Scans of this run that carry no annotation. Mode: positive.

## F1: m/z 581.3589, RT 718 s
{"ions": [[144.9803, 0.011], [172.1089, 0.018], [173.0121, 0.014], [179.9912, 0.012], [182.0921, 0.013], [218.9275, 0.011], [250.0304, 0.015], [269.1325, 0.011], [272.1551, 0.011], [294.0468, 0.013], [294.9502, 0.012], [336.2476, 0.014], [483.4450, 0.012], [517.2839, 0.011], [521.9453, 0.011], [534.3550, 0.011], [553.3726, 0.011], [572.0869, 0.012], [579.3556, 0.025], [579.3890, 0.013], [579.4711, 0.019], [581.3632, 1.000]]}

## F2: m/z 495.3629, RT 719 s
{"ions": [[214.1161, 0.028], [382.1971, 0.022], [493.3109, 1.000], [495.3630, 0.693]]}

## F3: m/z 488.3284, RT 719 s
{"ions": [[151.0040, 0.046], [166.0838, 0.046], [174.1230, 0.045], [177.1094, 0.099], [191.0254, 0.066], [195.1178, 0.052], [209.1193, 0.065], [210.1092, 0.057], [253.0594, 0.047], [272.1696, 0.065], [277.2115, 0.110], [289.1371, 0.046], [294.1746, 0.058], [311.0158, 0.084], [345.1545, 0.045], [359.2248, 0.058], [423.1886, 0.042], [423.3993, 0.043], [471.3286, 0.051], [486.3745, 0.118], [486.5865, 0.046], [488.3320, 1.000]]}

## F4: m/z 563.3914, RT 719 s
{"ions": [[144.9872, 0.052], [156.9922, 0.049], [184.8822, 0.049], [193.1040, 0.056], [235.9659, 0.060], [264.2436, 0.056], [293.2029, 0.161], [295.2177, 0.053], [299.0807, 0.052], [321.2332, 0.074], [321.2821, 0.064], [344.7865, 0.052], [393.2570, 0.048], [419.3035, 0.065], [443.1465, 0.066], [447.3410, 0.093], [453.3795, 0.049], [475.3304, 0.091], [475.3644, 0.066], [476.3556, 0.049], [561.3970, 1.000], [563.3989, 0.554]]}

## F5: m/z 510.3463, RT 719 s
{"ions": [[150.9705, 0.130], [179.1174, 0.103], [184.0006, 0.120], [199.0477, 0.110], [212.2414, 0.113], [215.0921, 0.123], [225.0367, 0.196], [236.8936, 0.123], [256.2668, 0.297], [283.2554, 0.113], [299.2072, 0.110], [301.2768, 0.115], [363.7940, 0.142], [400.1927, 0.135], [407.3570, 0.118], [423.6657, 0.174], [467.3660, 0.118], [471.1774, 0.120], [495.4029, 0.140], [508.3265, 0.821], [508.5967, 0.235], [510.3462, 1.000]]}

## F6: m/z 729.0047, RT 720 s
{"ions": [[146.9039, 0.065], [191.0045, 0.060], [195.1032, 0.066], [285.1067, 0.065], [285.2742, 0.072], [287.1550, 0.065], [312.8840, 0.060], [313.1941, 0.083], [320.8567, 0.073], [331.2158, 0.100], [383.0858, 0.060], [431.2165, 0.072], [448.3276, 0.088], [453.9304, 0.080], [460.3608, 0.063], [505.3360, 0.087], [545.3457, 0.079], [582.3771, 0.060], [602.0460, 0.076], [709.3301, 0.069], [727.4819, 0.416], [728.9969, 1.000]]}

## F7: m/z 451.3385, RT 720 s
{"ions": [[155.9659, 0.024], [156.0746, 0.041], [185.9703, 0.021], [186.0881, 0.041], [199.0915, 0.029], [267.0606, 0.027], [318.2506, 0.039], [343.1209, 0.020], [392.2532, 0.021], [449.1731, 0.027], [449.2263, 0.021], [449.2888, 1.000], [451.3417, 0.320]]}

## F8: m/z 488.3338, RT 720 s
{"ions": [[188.1052, 0.168], [196.0324, 0.086], [209.1333, 0.086], [210.1072, 0.176], [216.9330, 0.086], [223.1189, 0.105], [226.9498, 0.170], [232.8148, 0.095], [254.1682, 0.084], [277.2350, 0.148], [300.2360, 0.120], [315.8047, 0.086], [359.2148, 0.178], [372.2329, 0.086], [387.1503, 0.086], [442.3413, 0.092], [448.9260, 0.084], [457.3829, 0.099], [485.3844, 0.138], [486.3819, 0.290], [486.4670, 0.131], [488.3274, 1.000]]}

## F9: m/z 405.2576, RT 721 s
{"ions": [[149.0191, 0.041], [152.0595, 0.021], [152.1039, 0.020], [160.9859, 0.020], [171.0675, 0.021], [178.0789, 0.034], [180.0788, 0.042], [181.0895, 0.028], [183.1200, 0.029], [195.1154, 0.020], [196.1110, 0.101], [199.0634, 0.020], [211.1393, 0.025], [252.0941, 0.020], [265.0530, 0.020], [283.2674, 0.026], [284.2814, 0.038], [293.1278, 0.072], [293.1964, 0.024], [331.1815, 0.027], [403.2387, 0.032], [405.2606, 1.000]]}

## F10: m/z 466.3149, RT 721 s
{"ions": [[154.9962, 0.155], [171.0312, 0.146], [172.1143, 0.667], [180.9726, 0.172], [182.9902, 0.159], [183.1784, 0.223], [201.0216, 0.155], [204.9965, 0.256], [206.0014, 0.146], [217.1908, 0.146], [232.0152, 0.194], [232.9929, 0.175], [243.1616, 0.165], [283.2726, 0.197], [313.1209, 0.301], [318.2397, 0.307], [348.1639, 0.184], [373.2061, 0.165], [408.2407, 0.159], [464.2561, 0.159], [464.3120, 1.000], [466.3111, 0.217]]}

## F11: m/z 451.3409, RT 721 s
{"ions": [[155.0727, 0.028], [171.0605, 0.023], [186.0874, 0.022], [337.1650, 0.029], [449.2874, 1.000], [449.3985, 0.028], [451.3434, 0.206]]}

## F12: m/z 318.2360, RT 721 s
{"ions": [[148.1107, 0.009], [151.0959, 0.009], [169.0692, 0.007], [184.8804, 0.008], [198.8521, 0.009], [209.0486, 0.006], [233.1013, 0.005], [234.1462, 0.006], [236.0593, 0.005], [247.1661, 0.008], [255.2102, 0.005], [259.1175, 0.006], [274.1343, 0.006], [281.2413, 0.006], [311.0713, 0.005], [316.2259, 0.033], [316.2736, 0.011], [316.3209, 0.007], [318.2401, 1.000]]}

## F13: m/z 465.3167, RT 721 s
{"ions": [[156.0761, 0.398], [165.1794, 0.211], [170.1158, 0.187], [181.0426, 0.191], [182.8888, 0.179], [199.1329, 0.203], [211.1765, 0.219], [212.9981, 0.195], [217.0980, 0.215], [225.0188, 0.167], [232.0300, 0.195], [243.1545, 0.289], [256.0723, 0.199], [260.0132, 0.256], [267.1102, 0.248], [355.3298, 0.207], [377.2201, 0.207], [450.7652, 0.191], [463.2431, 0.240], [463.2903, 1.000], [463.3221, 0.732], [463.3599, 0.614]]}

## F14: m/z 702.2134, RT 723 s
{"ions": [[207.0285, 0.280], [209.0155, 0.461], [223.0648, 0.723], [225.0412, 0.573], [226.0437, 0.364], [227.0412, 0.161], [257.0661, 0.198], [266.9986, 0.514], [281.0527, 0.198], [285.0145, 0.223], [286.0005, 0.173], [299.0589, 0.343], [342.0112, 0.225], [355.0721, 1.000], [355.1238, 0.223], [356.0758, 0.559], [357.0731, 0.318], [360.0542, 0.271], [371.0970, 0.207], [373.0389, 0.195], [429.0771, 0.220], [457.3476, 0.173]]}

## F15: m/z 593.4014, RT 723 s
{"ions": [[154.9855, 0.083], [172.0667, 0.083], [195.0359, 0.105], [197.1214, 0.079], [208.1008, 0.098], [211.0930, 0.147], [212.0883, 0.079], [220.1288, 0.088], [238.9367, 0.103], [251.1527, 0.109], [314.0420, 0.095], [338.2235, 0.100], [362.2745, 0.088], [383.3189, 0.214], [415.2824, 0.088], [458.3698, 0.086], [505.3394, 0.117], [505.3905, 0.119], [506.3585, 0.095], [591.4176, 0.262], [591.4524, 0.243], [593.4022, 1.000]]}

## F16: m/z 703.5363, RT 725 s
{"ions": [[177.0255, 0.046], [216.9158, 0.067], [223.0699, 0.044], [225.0461, 0.062], [226.0418, 0.050], [226.9437, 0.046], [233.1797, 0.061], [266.9936, 0.047], [267.0220, 0.055], [267.9919, 0.044], [284.9986, 0.065], [288.1782, 0.044], [290.2102, 0.046], [301.0543, 0.044], [355.0656, 0.146], [355.1033, 0.077], [359.0225, 0.066], [371.1327, 0.048], [392.8666, 0.050], [598.9391, 0.069], [643.6062, 0.045], [703.5305, 1.000]]}

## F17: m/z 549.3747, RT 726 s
{"ions": [[155.1085, 0.185], [195.1008, 0.572], [201.0943, 0.133], [211.2070, 0.110], [236.9797, 0.096], [282.0831, 0.117], [289.1353, 0.137], [321.1609, 0.252], [322.1531, 0.098], [322.1822, 0.261], [334.2479, 0.101], [355.2857, 0.144], [355.3235, 0.213], [377.2657, 0.151], [377.2959, 0.160], [439.3376, 0.188], [440.3624, 0.199], [461.3262, 0.243], [461.4000, 0.112], [462.3120, 0.128], [547.4050, 0.513], [549.3725, 1.000]]}

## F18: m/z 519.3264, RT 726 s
{"ions": [[451.3381, 0.067], [452.3517, 0.029], [517.3678, 1.000], [519.3270, 0.031]]}

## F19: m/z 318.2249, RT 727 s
{"ions": [[155.1408, 0.166], [165.0117, 0.099], [199.1306, 0.093], [201.8713, 0.095], [234.2193, 0.110], [238.8799, 0.103], [256.2683, 0.110], [275.1875, 0.095], [316.2289, 1.000], [316.3181, 0.099]]}

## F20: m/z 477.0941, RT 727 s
{"ions": [[172.1151, 1.000], [173.1146, 0.174], [174.1088, 0.354], [174.1519, 0.036], [175.1097, 0.048], [206.0400, 0.027], [210.0753, 0.022], [272.0251, 0.021], [277.9461, 0.024], [288.0324, 0.025], [289.0453, 0.033], [290.0381, 0.046], [302.0531, 0.026], [348.2332, 0.020], [433.0604, 0.022], [474.3516, 0.151], [474.4207, 0.030], [475.1018, 0.147], [475.1476, 0.026], [475.3002, 0.031], [475.3532, 0.121]]}

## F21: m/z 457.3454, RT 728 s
{"ions": [[147.0049, 0.021], [150.9757, 0.014], [153.0880, 0.014], [155.0010, 0.016], [165.0392, 0.016], [167.1113, 0.020], [177.0239, 0.016], [190.0177, 0.021], [205.1990, 0.023], [226.1893, 0.018], [269.1641, 0.016], [290.0574, 0.014], [313.1659, 0.023], [320.2540, 0.018], [323.1124, 0.016], [331.1071, 0.025], [342.1771, 0.019], [455.3009, 0.023], [455.3822, 0.032], [457.3477, 1.000]]}

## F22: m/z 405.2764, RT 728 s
{"ions": [[149.0158, 0.118], [149.1486, 0.135], [150.9814, 0.135], [155.0639, 0.190], [171.0601, 0.132], [177.9839, 0.121], [178.0751, 0.308], [180.0846, 0.511], [181.0843, 0.129], [195.1095, 0.118], [196.1093, 1.000], [196.1548, 0.245], [197.1180, 0.212], [199.1218, 0.151], [211.9326, 0.154], [235.0903, 0.154], [292.1407, 0.126], [293.1328, 0.324], [299.0596, 0.126], [317.1446, 0.140], [337.2679, 0.173], [403.2499, 0.140]]}

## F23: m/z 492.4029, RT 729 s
{"ions": [[144.8747, 0.052], [149.0907, 0.043], [165.0852, 0.043], [170.0970, 0.070], [172.1171, 0.079], [180.9055, 0.050], [199.0948, 0.046], [200.1100, 0.078], [208.8757, 0.057], [236.0427, 0.056], [243.1221, 0.053], [270.2447, 1.000], [271.2508, 0.129], [318.7939, 0.062], [326.1758, 0.044], [353.8589, 0.046], [359.2390, 0.049], [381.1889, 0.084], [419.2728, 0.044], [421.2320, 0.052], [490.3512, 0.064], [492.4031, 0.145]]}

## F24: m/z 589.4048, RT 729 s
{"ions": [[157.1265, 0.059], [158.9650, 0.063], [271.1877, 0.146], [271.2155, 0.089], [272.1995, 0.067], [299.2108, 0.070], [318.2343, 0.073], [319.2232, 1.000], [320.2175, 0.102], [320.2669, 0.103], [321.2540, 0.078], [382.0176, 0.061], [384.0159, 0.163], [423.3073, 0.142], [445.2960, 0.132], [451.3719, 0.067], [473.3333, 0.107], [501.3582, 0.446], [502.3423, 0.102], [502.3756, 0.091], [587.4108, 0.066], [587.4730, 0.087]]}

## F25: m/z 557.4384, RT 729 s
{"ions": [[145.0806, 0.015], [157.0060, 0.015], [167.1452, 0.016], [183.0544, 0.012], [190.9802, 0.013], [205.9149, 0.011], [220.1712, 0.017], [283.0096, 0.011], [290.2046, 0.011], [301.1102, 0.011], [318.1820, 0.011], [375.2048, 0.012], [385.1843, 0.018], [395.1254, 0.020], [466.3295, 0.016], [471.2286, 0.014], [537.2745, 0.015], [554.3834, 0.014], [555.3112, 0.012], [555.4184, 0.085], [555.6696, 0.012], [557.4375, 1.000]]}

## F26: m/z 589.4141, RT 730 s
{"ions": [[158.0102, 0.281], [165.0920, 0.312], [188.1075, 0.375], [218.0779, 0.262], [247.2136, 0.262], [249.1993, 0.262], [257.0883, 0.269], [271.1915, 0.544], [291.2257, 0.281], [293.1719, 0.338], [319.2217, 1.000], [319.2657, 0.469], [326.9343, 0.281], [401.1852, 0.350], [408.3310, 0.319], [447.4482, 0.325], [451.3263, 0.394], [468.1256, 0.450], [501.3584, 0.550], [502.3546, 0.350], [526.4014, 0.256], [587.5734, 0.319]]}

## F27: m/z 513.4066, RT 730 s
{"ions": [[161.0959, 0.015], [169.1953, 0.013], [171.0079, 0.015], [172.1458, 0.026], [177.1051, 0.019], [178.1155, 0.014], [184.8887, 0.016], [228.2292, 0.030], [244.0051, 0.020], [255.2340, 0.015], [256.2749, 0.018], [277.2322, 0.018], [281.1255, 0.013], [283.2716, 0.045], [318.2480, 0.021], [336.7986, 0.018], [338.1307, 0.014], [391.2809, 0.014], [510.8322, 0.014], [511.3935, 0.163], [511.4897, 0.014], [513.4111, 1.000]]}

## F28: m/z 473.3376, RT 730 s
{"ions": [[172.1153, 1.000], [173.1183, 0.145], [174.1096, 0.071], [471.1036, 0.049], [471.3876, 0.035], [473.3441, 0.664]]}

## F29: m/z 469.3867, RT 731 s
{"ions": [[172.1148, 0.771], [173.1238, 0.033], [286.0321, 0.016], [467.3709, 0.087], [469.3862, 1.000]]}

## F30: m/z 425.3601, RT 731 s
{"ions": [[151.0267, 0.039], [155.9996, 0.021], [158.0114, 0.022], [159.0077, 0.027], [166.0674, 0.023], [167.1023, 0.045], [169.0438, 0.026], [170.9954, 0.026], [185.1122, 0.025], [189.0202, 0.071], [203.1178, 0.021], [240.2421, 0.030], [289.1218, 0.025], [296.1225, 0.024], [301.1343, 0.023], [303.0962, 0.026], [309.2737, 0.022], [312.2401, 0.022], [387.1675, 0.023], [423.2291, 0.021], [423.3527, 0.080], [425.3597, 1.000]]}

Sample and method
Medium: 10% cheese curd agar
Run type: medium control
Extract: acetonitrile
Method: Bruker compact qTOF, 90% methanol
Title: 20200311 Pseudomonas psychrophila sp JB418 MS2
MassIVE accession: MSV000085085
